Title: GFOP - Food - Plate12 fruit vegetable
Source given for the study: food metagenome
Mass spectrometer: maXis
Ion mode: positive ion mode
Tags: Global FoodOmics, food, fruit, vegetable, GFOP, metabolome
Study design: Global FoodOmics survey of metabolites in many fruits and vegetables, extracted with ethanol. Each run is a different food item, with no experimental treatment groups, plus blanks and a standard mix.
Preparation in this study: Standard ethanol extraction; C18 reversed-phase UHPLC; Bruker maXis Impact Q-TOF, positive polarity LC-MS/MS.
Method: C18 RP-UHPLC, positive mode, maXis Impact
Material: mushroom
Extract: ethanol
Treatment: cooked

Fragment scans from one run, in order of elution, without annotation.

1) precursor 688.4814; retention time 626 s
[102.069,14]
[109.102,6]
[117.091,9]
[124.081,14]
[133.085,10]
[146.095,24]
[164.095,5]
[168.108,14]
[175.133,9]
[177.115,9]
[190.123,12]
[193.113,5]
[211.207,7]
[263.235,7]
[380.242,7]
[389.250,11]
[438.288,7]
[447.294,6]
[547.472,100]
[548.476,38]
[621.427,12]
[679.460,6]

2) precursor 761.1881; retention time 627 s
[102.068,10]
[117.090,9]
[124.082,23]
[131.090,6]
[133.088,9]
[146.094,29]
[168.109,11]
[175.129,7]
[184.074,100]
[185.076,6]
[186.125,6]
[190.121,8]
[380.247,8]
[409.272,10]
[505.329,10]
[575.498,6]
[621.415,8]
[631.563,13]
[632.570,12]
[679.462,10]
[737.506,11]
[759.573,6]

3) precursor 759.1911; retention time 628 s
[117.090,7]
[124.081,14]
[146.094,16]
[168.105,10]
[177.111,8]
[184.074,100]
[185.075,7]
[313.199,6]
[389.251,8]
[409.268,6]
[409.766,6]
[447.291,10]
[563.381,7]
[575.499,11]
[621.416,8]
[631.567,38]
[632.576,10]
[633.581,6]
[679.454,6]
[737.501,12]
[756.492,16]
[756.996,11]

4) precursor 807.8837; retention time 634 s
[102.068,30]
[117.090,36]
[124.081,87]
[146.095,100]
[168.108,55]
[175.134,32]
[177.113,32]
[186.126,23]
[190.121,33]
[351.224,31]
[389.255,34]
[409.267,37]
[438.291,39]
[447.292,45]
[487.330,24]
[563.377,35]
[621.415,34]
[679.460,61]
[685.619,37]
[686.614,31]
[737.502,32]
[795.544,36]

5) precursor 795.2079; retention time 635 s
[80.055,12]
[102.067,23]
[117.090,18]
[124.081,50]
[131.088,20]
[133.087,21]
[146.095,54]
[153.104,12]
[168.106,28]
[175.116,14]
[175.133,19]
[177.114,22]
[190.121,21]
[380.247,11]
[438.289,17]
[447.293,19]
[505.336,16]
[563.378,17]
[621.420,13]
[679.463,14]
[737.504,21]
[795.196,100]

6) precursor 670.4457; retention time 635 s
[102.068,44]
[117.093,47]
[124.082,28]
[146.095,56]
[157.104,54]
[168.106,50]
[175.133,30]
[190.119,47]
[313.200,26]
[331.214,27]
[389.254,35]
[467.310,48]
[505.335,31]
[525.349,37]
[563.386,30]
[573.488,56]
[574.483,26]
[575.500,100]
[577.516,29]
[621.415,43]
[667.405,68]
[668.413,43]

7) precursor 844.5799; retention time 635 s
[102.069,4]
[117.093,8]
[124.081,13]
[133.087,3]
[146.094,15]
[168.108,5]
[175.131,5]
[177.112,5]
[186.124,3]
[190.120,7]
[233.177,4]
[389.252,7]
[447.301,5]
[505.334,5]
[563.376,4]
[621.419,5]
[679.456,6]
[737.500,4]
[794.869,4]
[795.191,3]
[795.533,5]
[844.582,100]

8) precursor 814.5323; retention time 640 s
[117.094,7]
[124.081,6]
[146.093,12]
[157.123,7]
[168.104,8]
[177.113,6]
[184.075,8]
[205.071,6]
[475.288,7]
[533.336,9]
[591.372,7]
[631.564,9]
[649.420,5]
[685.614,23]
[686.610,18]
[687.616,10]
[688.637,8]
[692.656,10]
[765.512,8]
[791.523,5]
[812.621,5]
[814.534,100]

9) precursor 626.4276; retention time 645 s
[102.067,2]
[117.092,3]
[124.082,4]
[146.093,2]
[168.105,2]
[380.242,2]
[394.972,3]
[409.269,2]
[456.990,2]
[476.994,2]
[477.991,2]
[478.990,3]
[541.010,9]
[542.004,2]
[559.019,3]
[621.416,2]
[622.039,4]
[622.926,2]
[623.032,100]
[623.380,5]
[624.033,21]
[624.375,3]

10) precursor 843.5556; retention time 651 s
[87.044,10]
[102.069,19]
[117.091,8]
[124.081,12]
[131.090,5]
[133.083,9]
[146.093,16]
[168.106,15]
[175.131,8]
[177.114,11]
[190.124,7]
[200.119,5]
[221.138,6]
[233.174,6]
[417.244,9]
[475.289,6]
[476.290,5]
[599.505,22]
[600.514,9]
[765.499,10]
[841.068,6]
[843.552,100]

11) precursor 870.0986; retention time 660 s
[87.045,52]
[99.081,53]
[117.091,75]
[124.082,65]
[146.095,52]
[157.125,35]
[175.134,100]
[197.129,35]
[229.141,33]
[233.176,60]
[417.245,85]
[475.290,60]
[533.337,30]
[591.372,61]
[707.456,45]
[737.498,50]
[765.494,67]
[795.550,40]
[823.554,36]
[824.545,38]
[868.211,46]
[868.565,96]

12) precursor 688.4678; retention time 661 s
[102.068,39]
[117.093,37]
[124.082,100]
[133.087,56]
[146.094,95]
[149.088,39]
[168.109,59]
[177.113,40]
[190.119,62]
[212.134,38]
[380.244,67]
[389.251,35]
[409.270,96]
[438.282,62]
[447.294,44]
[467.306,45]
[505.332,58]
[525.351,44]
[554.367,51]
[563.375,49]
[621.421,45]
[679.466,49]

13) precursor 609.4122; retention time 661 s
[174.075,6]
[409.263,7]
[429.298,7]
[438.293,10]
[467.304,11]
[505.331,7]
[563.379,8]
[606.690,7]
[607.523,6]
[609.412,100]

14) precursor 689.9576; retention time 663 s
[102.067,23]
[117.091,21]
[124.081,37]
[133.086,22]
[146.094,40]
[157.105,19]
[168.107,29]
[177.111,21]
[380.245,34]
[389.252,20]
[409.267,31]
[409.770,22]
[438.291,18]
[438.785,21]
[447.294,20]
[496.326,26]
[505.335,28]
[525.353,21]
[563.378,31]
[621.420,44]
[679.455,38]
[689.951,100]

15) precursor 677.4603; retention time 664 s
[102.069,34]
[117.092,36]
[124.082,67]
[146.094,100]
[168.106,51]
[175.132,31]
[186.126,33]
[197.782,41]
[351.221,40]
[371.240,30]
[389.251,38]
[409.266,47]
[409.774,42]
[438.290,58]
[438.791,36]
[447.294,56]
[467.312,42]
[496.332,54]
[505.342,58]
[525.852,33]
[563.378,30]
[621.413,72]

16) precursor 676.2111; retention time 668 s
[117.092,76]
[124.082,92]
[146.095,85]
[175.132,52]
[177.115,61]
[186.124,47]
[313.196,51]
[351.227,42]
[371.232,51]
[380.245,57]
[389.251,43]
[409.267,79]
[438.289,65]
[438.788,55]
[447.287,81]
[467.313,100]
[496.327,71]
[505.338,45]
[525.348,45]
[525.858,42]
[563.373,51]
[621.420,83]

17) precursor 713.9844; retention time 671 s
[124.082,76]
[133.089,36]
[146.094,98]
[168.108,44]
[190.123,53]
[380.243,41]
[389.252,35]
[409.269,38]
[429.287,36]
[438.293,69]
[447.291,50]
[467.306,41]
[467.808,35]
[496.327,39]
[505.334,57]
[525.344,43]
[554.375,40]
[563.373,49]
[621.417,65]
[679.466,75]
[711.427,100]
[712.440,41]

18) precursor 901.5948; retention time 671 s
[87.044,6]
[99.081,4]
[117.090,6]
[157.121,4]
[200.122,7]
[229.141,6]
[417.246,8]
[475.297,5]
[533.332,9]
[591.375,7]
[592.377,4]
[649.404,5]
[707.455,7]
[708.459,6]
[765.500,6]
[823.537,5]
[881.586,4]
[897.595,8]
[897.940,9]
[898.271,6]
[899.613,7]
[901.599,100]

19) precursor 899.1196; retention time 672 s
[87.042,23]
[99.081,30]
[117.091,51]
[157.122,32]
[175.133,35]
[186.122,32]
[215.146,24]
[233.171,22]
[417.246,22]
[467.307,24]
[475.287,25]
[533.318,25]
[591.369,22]
[649.413,38]
[707.462,22]
[708.460,22]
[765.489,22]
[881.577,23]
[896.929,62]
[897.262,100]
[897.600,90]
[899.120,23]

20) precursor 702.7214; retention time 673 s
[102.069,35]
[124.080,92]
[146.094,97]
[168.106,72]
[177.113,48]
[190.120,36]
[193.114,39]
[371.243,39]
[380.247,45]
[389.253,53]
[409.262,38]
[438.290,100]
[447.291,57]
[467.312,51]
[467.810,46]
[496.330,45]
[505.337,48]
[525.352,62]
[563.377,68]
[575.500,54]
[621.417,81]
[679.452,49]

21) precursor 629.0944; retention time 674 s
[117.092,6]
[124.080,7]
[313.203,4]
[380.245,5]
[447.294,11]
[505.331,14]
[506.335,5]
[545.360,4]
[554.371,7]
[563.371,7]
[621.414,10]
[629.093,100]

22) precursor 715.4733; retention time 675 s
[117.092,25]
[124.079,20]
[146.094,27]
[351.223,18]
[371.241,24]
[380.249,31]
[389.250,22]
[409.268,30]
[438.286,31]
[438.790,19]
[447.291,18]
[467.307,24]
[467.809,18]
[496.330,20]
[496.836,19]
[505.334,20]
[525.352,27]
[554.373,18]
[621.422,25]
[679.452,24]
[712.426,26]
[715.467,100]

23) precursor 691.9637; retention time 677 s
[102.067,69]
[117.089,46]
[124.081,100]
[146.094,34]
[190.122,70]
[227.132,40]
[233.176,34]
[322.203,39]
[380.250,54]
[380.750,33]
[389.252,44]
[409.268,48]
[409.772,37]
[438.285,72]
[447.293,56]
[467.313,70]
[496.327,40]
[505.328,41]
[525.852,49]
[563.371,41]
[621.417,49]
[679.456,62]

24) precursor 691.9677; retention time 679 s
[102.068,56]
[133.088,46]
[146.094,100]
[168.108,53]
[177.112,46]
[190.122,58]
[351.225,48]
[380.250,50]
[380.743,39]
[389.249,52]
[409.267,86]
[429.283,39]
[438.289,63]
[447.295,89]
[467.307,63]
[496.336,69]
[505.333,45]
[525.355,40]
[563.374,63]
[621.421,76]
[679.454,58]
[688.645,43]

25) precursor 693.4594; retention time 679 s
[124.082,19]
[146.094,27]
[168.107,15]
[186.127,16]
[190.122,12]
[331.218,13]
[351.223,22]
[380.247,18]
[389.251,22]
[409.269,27]
[438.292,22]
[447.294,30]
[467.309,17]
[496.330,26]
[505.337,16]
[525.353,13]
[554.874,14]
[563.373,21]
[621.423,14]
[679.458,28]
[680.466,13]
[693.456,100]

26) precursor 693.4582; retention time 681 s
[117.093,14]
[124.081,19]
[146.093,18]
[186.124,18]
[351.227,13]
[371.239,16]
[380.246,23]
[409.268,25]
[438.285,23]
[438.790,18]
[447.294,16]
[467.311,22]
[496.334,22]
[505.327,17]
[525.350,17]
[554.876,11]
[563.378,21]
[583.900,12]
[621.419,24]
[679.460,22]
[680.462,12]
[693.457,100]

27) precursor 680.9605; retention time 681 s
[117.091,34]
[124.080,69]
[146.095,81]
[168.105,34]
[175.136,37]
[342.223,42]
[351.227,47]
[380.245,100]
[409.264,41]
[438.293,54]
[447.295,70]
[467.309,37]
[467.807,38]
[496.337,74]
[496.833,53]
[505.330,36]
[525.351,53]
[525.845,46]
[563.380,59]
[621.419,65]
[677.409,45]
[678.423,43]

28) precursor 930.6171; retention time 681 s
[87.045,7]
[117.091,7]
[175.135,6]
[186.126,5]
[200.120,4]
[206.138,3]
[359.211,3]
[417.243,7]
[429.280,3]
[467.811,5]
[475.286,5]
[533.329,6]
[591.371,7]
[592.375,4]
[649.413,11]
[707.450,6]
[765.494,6]
[823.540,5]
[824.542,3]
[928.139,7]
[928.634,4]
[930.617,100]

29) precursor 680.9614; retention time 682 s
[102.069,62]
[124.083,100]
[146.094,72]
[168.107,40]
[177.116,40]
[351.226,42]
[365.141,56]
[380.246,69]
[389.253,67]
[409.266,55]
[438.291,91]
[438.787,57]
[447.294,62]
[467.301,43]
[496.334,99]
[505.338,59]
[525.350,56]
[554.376,49]
[621.416,95]
[677.422,40]
[678.405,62]
[679.456,76]

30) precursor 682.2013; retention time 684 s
[117.092,8]
[146.095,11]
[157.104,7]
[186.126,12]
[331.215,7]
[371.241,11]
[380.244,14]
[389.257,11]
[409.266,19]
[409.771,8]
[438.289,17]
[438.789,7]
[447.293,16]
[467.814,7]
[496.331,18]
[505.333,10]
[525.352,8]
[554.365,7]
[563.378,9]
[621.417,10]
[679.462,21]
[682.202,100]

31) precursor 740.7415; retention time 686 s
[124.081,13]
[186.125,18]
[351.227,14]
[380.249,14]
[380.748,14]
[389.250,14]
[409.266,20]
[409.769,12]
[438.284,18]
[438.792,11]
[447.295,17]
[467.310,18]
[496.332,13]
[525.351,19]
[554.369,16]
[563.383,15]
[599.502,49]
[600.508,23]
[679.462,15]
[737.508,21]
[738.506,13]
[740.736,100]

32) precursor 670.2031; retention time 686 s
[102.066,22]
[124.079,52]
[146.095,33]
[168.108,31]
[177.111,22]
[190.120,21]
[331.210,18]
[371.244,26]
[389.254,31]
[438.283,21]
[447.291,30]
[467.310,37]
[496.332,40]
[496.827,26]
[505.338,42]
[525.352,22]
[554.372,35]
[563.374,38]
[621.418,22]
[622.426,22]
[667.407,100]
[668.409,41]

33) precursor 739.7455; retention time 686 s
[102.068,53]
[117.090,44]
[124.081,38]
[146.096,50]
[168.107,54]
[186.125,49]
[190.122,33]
[380.247,51]
[389.249,54]
[409.265,47]
[429.286,35]
[438.288,39]
[447.295,40]
[467.318,36]
[496.330,54]
[525.358,37]
[563.373,36]
[564.385,33]
[599.504,100]
[600.507,60]
[679.458,58]
[737.505,66]

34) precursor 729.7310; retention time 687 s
[102.068,9]
[124.081,14]
[146.094,18]
[186.126,10]
[313.201,9]
[351.225,12]
[380.244,13]
[389.249,10]
[409.268,16]
[438.290,9]
[447.296,9]
[467.311,12]
[467.807,9]
[496.332,15]
[525.348,9]
[525.853,9]
[554.376,10]
[621.425,10]
[679.460,12]
[727.468,12]
[727.518,10]
[729.730,100]

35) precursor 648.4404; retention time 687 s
[146.097,6]
[205.067,4]
[331.213,5]
[332.207,3]
[337.106,9]
[371.243,4]
[380.251,5]
[389.251,5]
[409.272,10]
[409.772,5]
[438.289,9]
[447.294,8]
[467.304,5]
[467.808,4]
[475.289,4]
[496.836,3]
[505.336,7]
[554.376,4]
[563.380,7]
[621.418,7]
[648.442,100]

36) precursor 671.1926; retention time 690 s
[146.095,8]
[186.125,12]
[313.200,9]
[351.223,11]
[380.247,10]
[389.251,8]
[409.266,7]
[438.287,15]
[438.785,8]
[447.292,10]
[467.309,8]
[496.332,11]
[505.335,12]
[525.344,7]
[525.853,6]
[554.372,9]
[563.378,11]
[621.425,9]
[667.397,6]
[668.404,7]
[669.432,13]
[671.193,100]

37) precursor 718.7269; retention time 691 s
[102.069,12]
[117.092,8]
[124.082,11]
[146.096,11]
[186.125,11]
[313.200,10]
[371.243,7]
[380.249,12]
[389.253,7]
[409.268,18]
[438.288,13]
[447.294,13]
[467.309,11]
[467.812,9]
[496.330,12]
[505.333,8]
[525.348,13]
[554.375,10]
[563.376,13]
[621.415,11]
[679.465,17]
[718.722,100]

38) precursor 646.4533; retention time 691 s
[175.132,45]
[215.149,50]
[337.107,78]
[351.233,56]
[371.239,55]
[380.246,100]
[380.752,42]
[389.248,90]
[409.266,63]
[423.261,41]
[467.315,89]
[475.287,39]
[496.331,90]
[505.334,72]
[554.369,52]
[563.376,62]
[621.411,66]
[632.088,53]
[632.426,80]
[643.825,61]
[644.018,67]
[644.223,42]

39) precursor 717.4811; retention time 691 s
[124.080,45]
[146.094,79]
[168.107,71]
[186.124,43]
[313.200,64]
[342.225,38]
[380.247,67]
[389.250,42]
[409.269,67]
[409.773,62]
[438.287,100]
[447.288,72]
[467.314,85]
[496.329,75]
[496.829,45]
[505.334,56]
[525.352,86]
[554.370,71]
[563.376,55]
[583.893,42]
[621.420,64]
[679.459,99]

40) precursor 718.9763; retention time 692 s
[102.069,14]
[117.090,12]
[124.081,15]
[146.095,16]
[186.123,15]
[371.241,12]
[380.248,22]
[389.253,18]
[409.265,21]
[409.770,13]
[438.785,14]
[447.293,22]
[467.310,28]
[467.811,11]
[496.330,21]
[505.332,17]
[525.354,21]
[554.373,13]
[563.381,12]
[621.419,19]
[679.461,17]
[718.972,100]

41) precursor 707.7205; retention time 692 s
[124.082,10]
[146.094,9]
[186.122,12]
[351.225,10]
[380.244,12]
[380.751,7]
[389.249,13]
[409.267,15]
[429.285,7]
[438.287,11]
[438.787,8]
[447.297,11]
[467.313,12]
[467.813,9]
[496.329,10]
[525.349,9]
[554.375,8]
[563.377,8]
[583.392,9]
[621.411,11]
[679.461,9]
[707.718,100]

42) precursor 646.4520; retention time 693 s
[102.070,41]
[109.075,32]
[117.093,42]
[146.100,31]
[197.122,32]
[233.176,30]
[337.108,62]
[351.230,43]
[371.239,33]
[389.249,44]
[409.270,45]
[438.293,30]
[438.785,40]
[447.293,100]
[467.808,34]
[475.284,30]
[496.322,31]
[505.337,42]
[563.381,44]
[621.420,51]
[641.435,35]
[644.016,47]

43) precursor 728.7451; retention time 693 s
[124.081,51]
[131.088,34]
[148.997,100]
[186.124,31]
[351.228,34]
[380.249,51]
[380.749,31]
[389.250,33]
[409.267,58]
[438.286,41]
[447.292,63]
[467.308,81]
[496.332,36]
[505.336,46]
[525.353,60]
[554.372,51]
[554.872,30]
[563.390,34]
[601.521,43]
[679.454,40]
[685.455,33]
[725.489,30]

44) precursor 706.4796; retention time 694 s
[102.069,53]
[117.092,60]
[124.081,58]
[146.096,54]
[168.107,72]
[177.112,47]
[351.223,52]
[371.242,68]
[380.247,82]
[389.254,62]
[409.264,90]
[438.283,100]
[467.313,77]
[496.331,92]
[496.836,60]
[505.341,53]
[525.847,48]
[554.370,55]
[554.873,58]
[563.377,77]
[621.419,77]
[679.462,59]

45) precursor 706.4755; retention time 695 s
[117.092,31]
[124.081,36]
[146.095,35]
[168.109,41]
[186.125,36]
[351.233,39]
[380.249,81]
[389.250,32]
[409.263,45]
[409.763,58]
[438.286,80]
[447.294,53]
[467.307,100]
[496.329,68]
[496.830,33]
[505.335,64]
[525.350,44]
[525.851,49]
[554.365,37]
[563.374,33]
[621.420,54]
[679.459,59]

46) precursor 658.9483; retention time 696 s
[380.246,43]
[389.251,81]
[409.276,45]
[438.797,54]
[447.293,69]
[448.285,52]
[467.307,67]
[495.326,46]
[496.328,61]
[525.346,100]
[525.857,62]
[563.380,69]
[621.418,86]
[655.628,49]

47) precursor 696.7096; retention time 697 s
[117.090,9]
[124.083,10]
[157.100,11]
[186.125,11]
[313.196,8]
[351.225,11]
[380.243,15]
[409.264,13]
[438.292,11]
[447.296,9]
[467.311,18]
[467.811,14]
[496.327,11]
[505.331,12]
[525.348,17]
[554.373,15]
[563.381,11]
[583.388,10]
[621.421,9]
[679.452,13]
[680.457,9]
[696.713,100]

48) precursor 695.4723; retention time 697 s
[146.094,32]
[149.085,37]
[351.224,46]
[351.726,29]
[371.242,57]
[380.248,51]
[389.251,77]
[409.264,51]
[429.283,35]
[438.291,39]
[467.309,66]
[467.811,42]
[496.333,100]
[505.332,47]
[525.350,44]
[525.847,25]
[545.366,27]
[554.374,41]
[563.377,37]
[583.401,35]
[621.421,36]
[679.467,57]

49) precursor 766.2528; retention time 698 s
[146.096,12]
[157.103,9]
[186.126,8]
[351.229,12]
[380.245,9]
[380.752,13]
[389.252,11]
[409.266,20]
[409.767,9]
[438.280,15]
[447.296,11]
[467.304,15]
[467.813,15]
[496.331,14]
[496.832,12]
[525.350,9]
[554.869,10]
[583.399,10]
[621.414,10]
[679.457,13]
[737.497,11]
[766.253,100]

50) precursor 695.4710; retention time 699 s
[102.070,45]
[124.082,62]
[146.095,47]
[168.103,57]
[331.207,38]
[380.246,55]
[389.254,49]
[409.266,88]
[409.773,52]
[438.291,94]
[438.791,57]
[447.296,100]
[467.313,60]
[496.329,69]
[496.828,40]
[505.336,59]
[525.356,47]
[525.852,41]
[554.372,61]
[563.369,36]
[621.424,59]
[679.458,52]

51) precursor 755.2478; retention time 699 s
[146.094,8]
[148.996,13]
[177.112,10]
[351.230,7]
[380.247,12]
[389.252,8]
[409.266,14]
[409.771,11]
[438.288,14]
[447.290,7]
[467.309,15]
[496.330,9]
[496.836,9]
[505.335,10]
[525.350,9]
[554.377,12]
[554.869,7]
[621.417,7]
[679.464,11]
[737.495,9]
[753.536,7]
[755.246,100]

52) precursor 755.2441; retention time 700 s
[146.095,14]
[186.123,8]
[190.122,9]
[273.188,8]
[313.198,8]
[371.242,9]
[380.247,15]
[409.267,21]
[438.291,20]
[438.788,8]
[447.288,10]
[467.315,11]
[496.332,18]
[496.834,7]
[525.353,11]
[563.374,8]
[621.419,9]
[622.424,7]
[679.462,8]
[737.501,14]
[753.530,8]
[755.247,100]

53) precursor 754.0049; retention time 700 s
[117.091,50]
[124.081,61]
[148.998,71]
[351.224,70]
[371.239,70]
[380.247,66]
[389.255,51]
[409.268,74]
[438.290,88]
[438.791,50]
[467.305,60]
[496.333,48]
[525.350,70]
[554.374,58]
[563.377,58]
[583.391,59]
[625.517,52]
[679.468,55]
[737.504,49]
[738.517,56]
[750.498,52]
[751.520,100]

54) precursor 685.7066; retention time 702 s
[102.067,10]
[124.082,14]
[146.095,15]
[168.113,8]
[313.200,8]
[351.225,8]
[380.253,12]
[380.750,8]
[389.254,12]
[409.268,17]
[409.772,13]
[438.287,15]
[447.291,12]
[467.310,12]
[467.805,10]
[496.334,11]
[525.345,9]
[554.379,7]
[621.421,13]
[679.463,12]
[683.378,10]
[685.703,100]

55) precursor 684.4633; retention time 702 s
[117.091,56]
[124.083,45]
[146.094,52]
[313.204,34]
[351.228,38]
[380.249,39]
[380.753,40]
[409.269,71]
[438.282,81]
[447.291,36]
[467.310,100]
[496.333,41]
[496.838,44]
[505.333,34]
[525.353,43]
[554.374,54]
[563.381,46]
[583.394,59]
[621.420,73]
[667.448,40]
[679.467,45]
[682.490,38]

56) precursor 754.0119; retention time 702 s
[117.093,45]
[146.097,58]
[148.998,90]
[186.128,44]
[190.120,48]
[273.186,40]
[313.197,72]
[380.246,56]
[389.251,40]
[409.267,100]
[438.287,66]
[447.294,57]
[467.311,76]
[496.336,97]
[496.832,50]
[505.331,71]
[525.354,61]
[554.370,57]
[554.878,71]
[621.415,44]
[679.469,53]
[737.494,62]

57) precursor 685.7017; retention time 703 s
[124.083,8]
[157.103,5]
[186.122,6]
[313.203,8]
[342.215,5]
[351.234,5]
[371.241,9]
[380.246,7]
[389.252,5]
[409.270,11]
[438.286,8]
[447.293,9]
[467.306,9]
[496.331,12]
[525.350,6]
[554.380,5]
[554.869,5]
[612.406,5]
[621.421,6]
[679.468,7]
[683.386,5]
[685.701,100]

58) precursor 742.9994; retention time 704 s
[117.093,41]
[124.083,55]
[146.091,46]
[168.108,51]
[313.195,42]
[380.245,56]
[389.249,60]
[409.266,100]
[409.773,52]
[410.265,38]
[438.284,85]
[467.309,76]
[496.337,48]
[496.828,39]
[525.351,60]
[525.854,40]
[554.873,50]
[599.509,77]
[600.501,44]
[621.422,51]
[679.460,58]
[737.512,47]

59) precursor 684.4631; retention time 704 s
[102.069,52]
[117.091,38]
[177.117,42]
[273.180,36]
[351.225,53]
[371.249,38]
[389.258,40]
[409.266,47]
[409.760,41]
[438.285,99]
[438.796,37]
[439.288,48]
[447.295,90]
[467.315,91]
[467.812,55]
[496.327,60]
[496.842,43]
[505.334,62]
[525.352,62]
[563.383,47]
[621.416,51]
[679.459,100]

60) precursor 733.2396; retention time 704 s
[146.095,10]
[168.106,10]
[186.124,9]
[313.202,10]
[351.226,10]
[380.248,21]
[409.265,12]
[409.775,10]
[429.287,9]
[438.287,21]
[447.302,15]
[467.315,20]
[496.331,16]
[496.829,9]
[505.338,13]
[525.358,16]
[554.369,10]
[563.375,17]
[583.897,9]
[622.425,9]
[679.457,10]
[733.235,100]

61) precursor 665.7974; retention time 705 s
[99.081,34]
[115.077,43]
[117.094,41]
[124.079,36]
[186.125,42]
[380.243,58]
[389.252,42]
[409.272,89]
[438.286,65]
[438.788,70]
[447.291,77]
[467.309,70]
[496.333,48]
[496.832,43]
[505.338,51]
[525.851,37]
[563.386,36]
[621.421,74]
[651.776,47]
[663.433,76]
[663.691,100]
[664.231,55]

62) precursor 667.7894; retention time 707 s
[117.091,4]
[146.092,4]
[351.224,4]
[371.241,5]
[380.245,6]
[389.252,6]
[409.270,6]
[409.775,4]
[438.284,7]
[447.290,6]
[467.311,5]
[467.814,4]
[496.329,4]
[505.339,6]
[525.356,3]
[533.334,4]
[621.424,6]
[649.429,5]
[664.213,4]
[664.440,4]
[664.652,3]
[667.787,100]

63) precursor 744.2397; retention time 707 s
[146.096,7]
[168.105,8]
[177.111,7]
[186.122,6]
[380.249,10]
[389.247,9]
[409.266,21]
[409.768,7]
[438.288,13]
[447.295,8]
[467.308,13]
[496.331,15]
[496.831,12]
[505.341,7]
[525.354,11]
[525.851,10]
[583.396,7]
[621.420,7]
[679.455,8]
[737.501,10]
[738.516,7]
[744.242,100]
